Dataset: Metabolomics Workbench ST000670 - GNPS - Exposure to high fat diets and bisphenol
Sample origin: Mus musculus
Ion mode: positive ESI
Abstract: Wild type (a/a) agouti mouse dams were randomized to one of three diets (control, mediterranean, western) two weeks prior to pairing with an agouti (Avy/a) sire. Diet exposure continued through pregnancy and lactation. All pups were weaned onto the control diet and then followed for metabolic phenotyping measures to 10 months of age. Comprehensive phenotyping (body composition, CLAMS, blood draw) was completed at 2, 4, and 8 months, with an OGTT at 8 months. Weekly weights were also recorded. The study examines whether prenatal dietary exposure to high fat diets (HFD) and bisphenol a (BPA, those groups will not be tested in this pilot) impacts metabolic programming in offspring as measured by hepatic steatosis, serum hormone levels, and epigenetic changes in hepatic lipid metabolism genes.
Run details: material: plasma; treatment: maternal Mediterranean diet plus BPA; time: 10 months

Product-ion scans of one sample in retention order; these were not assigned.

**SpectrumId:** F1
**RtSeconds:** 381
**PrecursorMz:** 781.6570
    184.0736 / 999
    598.4850 / 88
    722.4800 / 109
    758.5691 / 61
    762.5825 / 302
//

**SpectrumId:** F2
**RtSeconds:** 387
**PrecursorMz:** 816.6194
    184.0726 / 283
    675.5319 / 125
    758.5671 / 999
    808.5829 / 415
    811.5926 / 381
    816.6122 / 342
//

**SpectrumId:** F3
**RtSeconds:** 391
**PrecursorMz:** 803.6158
    184.0733 / 405
    478.3273 / 42
    502.3295 / 74
    504.3455 / 66
    746.5701 / 999
    782.5687 / 163
    784.5840 / 80
    785.6118 / 82
//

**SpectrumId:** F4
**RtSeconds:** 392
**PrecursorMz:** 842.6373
    184.0730 / 123
    784.5858 / 999
    842.6354 / 221
//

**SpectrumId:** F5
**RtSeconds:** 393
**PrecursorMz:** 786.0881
    184.0732 / 999
    185.0762 / 200
    766.5714 / 42
//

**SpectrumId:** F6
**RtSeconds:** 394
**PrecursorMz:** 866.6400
    184.0730 / 181
    808.5849 / 999
    834.6003 / 301
    866.6382 / 178
//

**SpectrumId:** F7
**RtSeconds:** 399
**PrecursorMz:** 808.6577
    124.9998 / 51
    184.0732 / 999
    184.9607 / 49
    805.9957 / 146
//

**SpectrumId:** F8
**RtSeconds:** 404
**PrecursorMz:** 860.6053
    184.0730 / 418
    760.5814 / 75
    834.5977 / 551
    860.6154 / 999
//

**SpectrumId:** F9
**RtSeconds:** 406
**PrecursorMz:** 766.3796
    184.0735 / 467
    185.0762 / 162
    186.0767 / 119
    625.5180 / 78
    763.5940 / 999
//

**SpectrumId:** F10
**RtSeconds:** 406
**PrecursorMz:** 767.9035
    184.0730 / 999
    581.5387 / 41
    625.5186 / 247
    626.5204 / 106
    627.5341 / 73
    763.5916 / 625
//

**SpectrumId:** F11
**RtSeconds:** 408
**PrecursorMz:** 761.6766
    124.9999 / 89
    184.0730 / 999
    184.8638 / 42
    184.9599 / 74
    185.0753 / 343
    759.1504 / 194
//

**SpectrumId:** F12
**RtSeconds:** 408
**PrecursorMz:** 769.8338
    184.0731 / 740
    185.0761 / 107
    579.5331 / 55
    628.5381 / 155
    760.5850 / 879
    761.5884 / 999
    762.5923 / 158
    764.5970 / 642
//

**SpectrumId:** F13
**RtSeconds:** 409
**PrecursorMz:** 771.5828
    184.0730 / 736
    185.0764 / 72
    599.5023 / 63
    628.5331 / 71
    723.4938 / 105
    760.5839 / 999
    761.5892 / 455
    762.5950 / 64
    769.5908 / 575
//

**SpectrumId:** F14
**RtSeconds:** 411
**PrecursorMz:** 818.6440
    184.0728 / 284
    760.5847 / 129
    783.5723 / 500
    786.5999 / 40
    810.6002 / 999
//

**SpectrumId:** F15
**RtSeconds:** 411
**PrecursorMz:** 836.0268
    184.0737 / 999
    185.0764 / 163
    810.6005 / 43
//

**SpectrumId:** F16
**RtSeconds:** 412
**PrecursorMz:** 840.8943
    184.0730 / 245
    185.0761 / 59
    836.6078 / 999
    837.6125 / 103
//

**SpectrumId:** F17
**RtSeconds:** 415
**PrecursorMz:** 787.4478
    125.0000 / 75
    184.0731 / 999
    184.9603 / 61
    185.0755 / 306
    785.0833 / 179
//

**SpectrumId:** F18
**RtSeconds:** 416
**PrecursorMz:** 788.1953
    124.9996 / 41
    184.0732 / 999
    185.0761 / 280
    186.0777 / 70
//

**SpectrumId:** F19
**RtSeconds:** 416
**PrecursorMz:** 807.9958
    184.0733 / 999
    185.0765 / 154
    186.0779 / 41
    625.5148 / 59
    749.5085 / 87
    786.6003 / 561
    787.6037 / 779
    788.6064 / 635
//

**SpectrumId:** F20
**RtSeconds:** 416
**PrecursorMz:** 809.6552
    184.0733 / 999
    750.5114 / 49
    786.5995 / 112
    787.6030 / 63
    809.6463 / 325
//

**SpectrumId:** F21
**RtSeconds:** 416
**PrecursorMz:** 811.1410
    124.9998 / 71
    184.0730 / 999
    185.0754 / 153
    809.0038 / 74
//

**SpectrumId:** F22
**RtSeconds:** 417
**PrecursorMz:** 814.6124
    184.0733 / 127
    185.0765 / 49
    186.0773 / 42
    187.0803 / 7
    812.0064 / 6
    814.6155 / 999
//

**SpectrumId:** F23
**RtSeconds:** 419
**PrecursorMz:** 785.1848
    184.0728 / 999
    185.0761 / 72
    748.5857 / 819
//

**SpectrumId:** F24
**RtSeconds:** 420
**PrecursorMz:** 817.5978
    184.0731 / 97
    502.3287 / 113
    506.3599 / 261
    526.3263 / 138
    603.5339 / 85
    607.5693 / 40
    651.5322 / 999
    785.5931 / 76
    786.6025 / 65
    791.6126 / 42
    792.5589 / 630
    792.6003 / 546
    810.6072 / 83
    817.5865 / 162
//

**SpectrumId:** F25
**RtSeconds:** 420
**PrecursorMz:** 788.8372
    124.9997 / 44
    184.0730 / 999
    185.0760 / 454
    186.0777 / 215
    786.0800 / 108
//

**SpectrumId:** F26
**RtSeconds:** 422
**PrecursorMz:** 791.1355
    184.0730 / 999
    185.0759 / 487
    186.0775 / 507
    187.0807 / 134
    628.5849 / 64
    649.5090 / 47
    789.6138 / 136
//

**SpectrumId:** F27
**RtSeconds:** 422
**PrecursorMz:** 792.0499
    184.0723 / 772
    185.0772 / 255
    186.0776 / 327
    187.0812 / 128
    603.5372 / 99
    607.5621 / 137
    628.5892 / 63
    629.5897 / 88
    650.5159 / 128
    651.5331 / 999
    733.5382 / 55
    774.6082 / 51
    775.6257 / 42
    786.6071 / 123
    787.6121 / 80
//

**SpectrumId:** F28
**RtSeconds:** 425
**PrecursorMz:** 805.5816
    184.0726 / 87
    341.3049 / 147
    502.3290 / 194
    506.3601 / 168
    603.5337 / 85
    627.5341 / 999
    768.5530 / 297
    786.6054 / 73
    787.6159 / 59
    805.5740 / 820
//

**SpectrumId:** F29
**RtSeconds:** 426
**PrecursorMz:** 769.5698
    184.0727 / 44
    341.3044 / 49
    342.3080 / 48
    603.5340 / 558
    627.5331 / 65
    628.5374 / 933
    744.5569 / 209
    769.5582 / 999
//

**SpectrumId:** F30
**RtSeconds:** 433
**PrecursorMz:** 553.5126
    252.2687 / 57
    253.2720 / 51
    264.2691 / 596
    265.2728 / 611
    282.2794 / 83
    283.2825 / 90
    505.5168 / 48
    517.5177 / 161
    535.5273 / 999
//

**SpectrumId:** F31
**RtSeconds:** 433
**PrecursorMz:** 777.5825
    184.0736 / 308
    385.2736 / 800
    386.2775 / 999
    392.2914 / 440
    393.2956 / 385
    508.2826 / 50
    509.2870 / 64
    636.5422 / 467
    759.5504 / 76
    759.6366 / 581
//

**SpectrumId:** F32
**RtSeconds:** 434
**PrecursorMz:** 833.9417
    184.0725 / 278
    385.2733 / 300
    386.2766 / 362
    392.2922 / 135
    393.2954 / 100
    636.5449 / 133
    651.5278 / 58
    775.5229 / 58
    777.5597 / 999
    812.6140 / 109
    813.6192 / 120
//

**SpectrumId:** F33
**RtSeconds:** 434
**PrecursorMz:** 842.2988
    184.0726 / 116
    651.5331 / 88
    775.5166 / 91
    777.5578 / 136
    812.6103 / 45
    813.6191 / 53
    833.5853 / 149
    834.5992 / 999
    837.6185 / 51
//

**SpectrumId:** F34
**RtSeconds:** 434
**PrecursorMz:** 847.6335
    184.0728 / 195
    185.0761 / 21
    651.5310 / 22
    675.5272 / 28
    760.5906 / 23
    775.5219 / 27
    777.5594 / 47
    783.5269 / 41
    788.5267 / 19
    789.6147 / 21
    799.5151 / 27
    813.6172 / 18
    833.5821 / 49
    834.5977 / 269
    836.6107 / 180
    837.6197 / 54
    842.6124 / 148
    847.6384 / 999
//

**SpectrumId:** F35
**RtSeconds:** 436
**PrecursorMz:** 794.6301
    184.0733 / 999
    653.5504 / 867
    785.5877 / 112
    785.6505 / 232
//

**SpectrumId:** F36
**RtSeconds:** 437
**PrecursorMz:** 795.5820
    184.0731 / 999
    185.0760 / 88
    653.5475 / 380
    654.5545 / 840
    762.5989 / 43
//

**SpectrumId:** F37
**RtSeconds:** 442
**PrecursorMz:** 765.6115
    184.0738 / 419
    185.0764 / 105
    186.0780 / 37
    763.6041 / 362
    765.6114 / 999
//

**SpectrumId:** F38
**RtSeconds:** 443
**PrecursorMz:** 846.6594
    184.0735 / 165
    788.6176 / 999
    800.6168 / 175
    846.6655 / 219
//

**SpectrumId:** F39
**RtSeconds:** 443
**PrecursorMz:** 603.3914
    215.1416 / 683
    223.0535 / 999
    279.1139 / 583
    282.2819 / 195
    335.1710 / 213
    335.1917 / 639
//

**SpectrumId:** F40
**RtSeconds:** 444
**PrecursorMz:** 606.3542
    215.1426 / 125
    216.1460 / 102
    223.0517 / 340
    224.0549 / 164
    241.0621 / 96
    271.2054 / 273
    272.2091 / 346
    279.1151 / 999
    280.1183 / 812
    297.1249 / 137
    298.1285 / 118
    335.1772 / 558
    336.1810 / 730
    343.0861 / 106
    344.0883 / 98
    494.1939 / 164
    550.2563 / 273
    604.3790 / 91
//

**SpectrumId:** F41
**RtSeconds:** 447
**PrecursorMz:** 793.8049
    184.0738 / 453
    185.0759 / 163
    186.0782 / 217
    187.0804 / 64
    236.2393 / 44
    264.2689 / 367
    546.5600 / 41
    558.5616 / 136
    576.5719 / 393
    613.5616 / 62
    614.5569 / 76
    615.5649 / 666
    652.5781 / 89
    738.6268 / 999
    756.5821 / 608
    756.6335 / 259
//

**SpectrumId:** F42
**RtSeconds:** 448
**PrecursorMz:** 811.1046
    184.0741 / 999
    627.5325 / 71
    628.5369 / 48
    751.5268 / 83
    752.5294 / 83
    793.6445 / 52
//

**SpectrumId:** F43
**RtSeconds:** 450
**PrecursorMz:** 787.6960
    184.0734 / 999
    185.0761 / 89
    764.6394 / 46
    782.5677 / 167
//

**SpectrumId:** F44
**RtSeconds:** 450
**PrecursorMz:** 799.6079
    184.0733 / 999
    751.5238 / 49
    788.6160 / 359
    789.6180 / 61
    791.6255 / 470
//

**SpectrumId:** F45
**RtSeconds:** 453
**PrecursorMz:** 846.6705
    184.0733 / 108
    788.6179 / 999
    846.6678 / 228
//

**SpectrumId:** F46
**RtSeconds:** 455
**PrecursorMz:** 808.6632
    184.0728 / 307
    262.2529 / 105
    264.2684 / 146
    603.5366 / 47
    610.5929 / 128
    625.5173 / 170
    628.6035 / 456
    646.6136 / 70
    749.5097 / 250
    790.6571 / 999
    801.5581 / 43
    801.6200 / 68
    801.6737 / 190
//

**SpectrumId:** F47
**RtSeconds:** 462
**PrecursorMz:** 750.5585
    88.1130 / 118
    580.5358 / 19
    685.4408 / 20
    721.5068 / 347
    750.5597 / 999
//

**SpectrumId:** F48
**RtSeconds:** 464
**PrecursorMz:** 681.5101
    337.2737 / 132
    339.2895 / 161
    495.2651 / 49
    496.2703 / 108
    552.3331 / 143
    601.5190 / 268
    608.3940 / 211
    619.5287 / 52
    636.5561 / 103
    664.4582 / 999
//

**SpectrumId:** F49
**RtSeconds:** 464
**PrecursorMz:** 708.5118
    439.2048 / 49
    440.2079 / 58
    495.2668 / 190
    496.2689 / 235
    551.3271 / 191
    552.3326 / 258
    601.5160 / 75
    607.3923 / 279
    608.3923 / 380
    663.4534 / 511
    664.4560 / 999
    681.4796 / 61
    708.5107 / 910
//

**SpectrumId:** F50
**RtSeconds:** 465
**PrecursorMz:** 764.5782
    102.1270 / 74
    184.0722 / 232
    185.0752 / 69
    439.2019 / 73
    495.2642 / 322
    496.2693 / 111
    551.3287 / 370
    552.3274 / 100
    579.5317 / 168
    607.3902 / 501
    608.3951 / 146
    663.4548 / 788
    664.4577 / 410
    708.2701 / 49
    708.5082 / 999
//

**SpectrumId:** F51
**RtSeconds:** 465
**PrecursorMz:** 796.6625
    184.0727 / 467
    250.2522 / 211
    264.2669 / 162
    572.5814 / 62
    590.5875 / 202
    607.3893 / 97
    616.6052 / 463
    629.5817 / 82
    634.6159 / 109
    663.4500 / 108
    664.4617 / 133
    708.5090 / 143
    711.5272 / 88
    737.5338 / 101
    752.6392 / 413
    764.6068 / 687
    770.6000 / 644
    778.6555 / 999
//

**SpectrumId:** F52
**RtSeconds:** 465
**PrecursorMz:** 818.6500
    184.0721 / 209
    250.2522 / 48
    264.2686 / 41
    590.5859 / 30
    598.5851 / 56
    616.6018 / 184
    737.5486 / 29
    752.6409 / 60
    759.5228 / 48
    760.5826 / 176
    764.5709 / 40
    764.6025 / 70
    770.6060 / 83
    778.6571 / 234
    796.6197 / 656
    818.6470 / 999
//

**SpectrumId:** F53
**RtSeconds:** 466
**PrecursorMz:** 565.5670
    149.0231 / 313
    167.0322 / 47
    190.0495 / 23
    279.1598 / 130
    281.2918 / 69
    282.2786 / 272
    299.3061 / 81
    309.3273 / 143
    310.3109 / 191
    327.3359 / 204
    391.2848 / 344
    436.3417 / 126
    520.4637 / 38
    520.4763 / 57
    520.4891 / 101
    530.4612 / 26
    548.4749 / 198
    565.5722 / 999
//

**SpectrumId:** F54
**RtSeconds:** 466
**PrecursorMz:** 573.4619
    59.0608 / 108
    149.0231 / 55
    281.2951 / 262
    282.2779 / 372
    299.3079 / 149
    310.3112 / 493
    327.3333 / 158
    370.3485 / 95
    391.2853 / 248
    436.2069 / 51
    436.3436 / 188
    520.4771 / 93
    520.4987 / 168
    548.4805 / 211
    565.5096 / 230
    565.5688 / 999
    565.6026 / 97
    573.4670 / 262
//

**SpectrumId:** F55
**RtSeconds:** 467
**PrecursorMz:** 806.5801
    184.0731 / 195
    339.2878 / 218
    385.2720 / 55
    386.2750 / 99
    387.2785 / 56
    392.2918 / 98
    421.3291 / 57
    589.5540 / 61
    617.1778 / 51
    665.5870 / 999
    730.5729 / 329
    748.6247 / 49
//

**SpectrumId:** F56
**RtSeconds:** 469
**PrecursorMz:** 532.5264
    89.0592 / 160
    115.0217 / 69
    133.0834 / 57
    143.0154 / 363
    151.0950 / 999
    161.0271 / 55
    329.2134 / 391
    333.2979 / 80
    347.2245 / 73
    515.4126 / 936
    532.5247 / 597
//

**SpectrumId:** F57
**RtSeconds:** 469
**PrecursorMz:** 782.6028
    184.0730 / 117
    641.5873 / 520
    758.5701 / 260
    782.5980 / 999
//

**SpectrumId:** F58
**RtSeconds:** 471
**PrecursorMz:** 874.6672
    184.0731 / 263
    790.6322 / 99
    816.6569 / 45
    848.6543 / 999
    874.6705 / 955
//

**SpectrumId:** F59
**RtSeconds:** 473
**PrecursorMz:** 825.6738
    184.0728 / 999
    185.0758 / 102
    766.5478 / 46
    774.6351 / 825
    814.6848 / 66
    823.0076 / 48
//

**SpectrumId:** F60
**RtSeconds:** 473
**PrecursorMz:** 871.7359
    184.0721 / 283
    812.5603 / 107
    813.6832 / 999
    825.6532 / 815
    871.7388 / 168
//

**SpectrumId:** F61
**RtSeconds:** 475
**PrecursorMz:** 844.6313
    184.0735 / 224
    252.2704 / 52
    264.2692 / 555
    282.2806 / 71
    600.6082 / 45
    612.6067 / 234
    614.6222 / 67
    630.6190 / 539
    751.5261 / 37
    785.5449 / 152
    786.6003 / 558
    792.6730 / 916
    810.6011 / 480
    810.6795 / 88
    844.6231 / 999
//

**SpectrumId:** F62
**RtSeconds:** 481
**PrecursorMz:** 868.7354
    184.0722 / 99
    313.2732 / 85
    339.2899 / 90
    577.5182 / 186
    612.5533 / 43
    630.6161 / 37
    792.6697 / 83
    810.5994 / 602
    868.7244 / 999
//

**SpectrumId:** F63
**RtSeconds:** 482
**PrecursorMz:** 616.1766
    369.3529 / 102
    391.2820 / 50
    436.3390 / 61
    557.1595 / 95
    557.1830 / 51
    577.4655 / 48
    577.5208 / 789
    577.5738 / 45
    616.1797 / 999
//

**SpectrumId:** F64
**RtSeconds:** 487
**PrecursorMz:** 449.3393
    59.0621 / 999
    165.0900 / 155
    173.0978 / 73
    429.2346 / 122
    429.3174 / 76
    429.3713 / 624
    449.3380 / 485
//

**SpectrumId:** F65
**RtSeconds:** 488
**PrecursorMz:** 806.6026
    184.0726 / 325
    387.2893 / 251
    413.2670 / 118
    420.3239 / 128
    665.5850 / 121
    802.6877 / 48
    803.5416 / 43
    803.6908 / 999
//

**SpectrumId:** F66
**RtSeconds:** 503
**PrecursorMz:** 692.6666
    59.0625 / 159
    59.0743 / 34
    259.1693 / 47
    339.2916 / 30
    340.2952 / 43
    392.3176 / 36
    473.3999 / 76
    529.4603 / 421
    573.4134 / 87
    573.4384 / 41
    573.4691 / 142
    616.5984 / 38
    628.5965 / 58
    632.1738 / 47
    633.1786 / 35
    674.6449 / 42
    675.5858 / 36
    692.6676 / 999
//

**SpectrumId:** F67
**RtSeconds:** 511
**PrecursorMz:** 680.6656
    59.0623 / 220
    551.3288 / 55
    607.3929 / 46
    616.1772 / 197
    663.4545 / 215
    670.6105 / 855
    676.6218 / 505
    680.6657 / 999
//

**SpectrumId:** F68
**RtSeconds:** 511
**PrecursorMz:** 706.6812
    59.0625 / 176
    264.2686 / 14
    495.2654 / 14
    551.3328 / 14
    604.6069 / 8
    607.3879 / 21
    612.6090 / 7
    616.1761 / 16
    630.6204 / 27
    648.6309 / 8
    663.4539 / 46
    670.6067 / 80
    676.6237 / 53
    680.4746 / 8
    680.6616 / 135
    704.4232 / 11
    706.6817 / 999
//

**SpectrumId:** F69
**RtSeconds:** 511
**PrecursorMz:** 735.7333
    88.1124 / 231
    630.6202 / 182
    648.6321 / 101
    680.6661 / 77
    706.6817 / 999
    735.7342 / 615
//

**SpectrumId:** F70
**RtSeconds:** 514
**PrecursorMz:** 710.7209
    88.1126 / 116
    295.2265 / 67
    369.3535 / 999
    605.6066 / 73
    636.6269 / 44
    654.6398 / 111
    663.5671 / 130
    698.4888 / 41
    698.6066 / 633
    710.7193 / 284
//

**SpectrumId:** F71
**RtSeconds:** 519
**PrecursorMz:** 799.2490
    59.0622 / 120
    149.0231 / 89
    184.0723 / 54
    391.2838 / 197
    392.2877 / 190
    680.5009 / 49
    739.4042 / 44
    739.5195 / 121
    739.5603 / 463
    739.6324 / 885
    799.2457 / 999
//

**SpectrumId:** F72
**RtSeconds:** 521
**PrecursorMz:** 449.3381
    59.0621 / 924
    301.1388 / 54
    413.2659 / 999
    449.3379 / 633
//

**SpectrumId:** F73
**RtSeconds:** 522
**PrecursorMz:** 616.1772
    175.1346 / 14
    478.2808 / 14
    478.3516 / 67
    478.3932 / 357
    557.1628 / 128
    616.1782 / 999
//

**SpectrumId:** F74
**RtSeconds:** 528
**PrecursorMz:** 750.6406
    359.2183 / 83
    727.5616 / 999
    750.6382 / 399
//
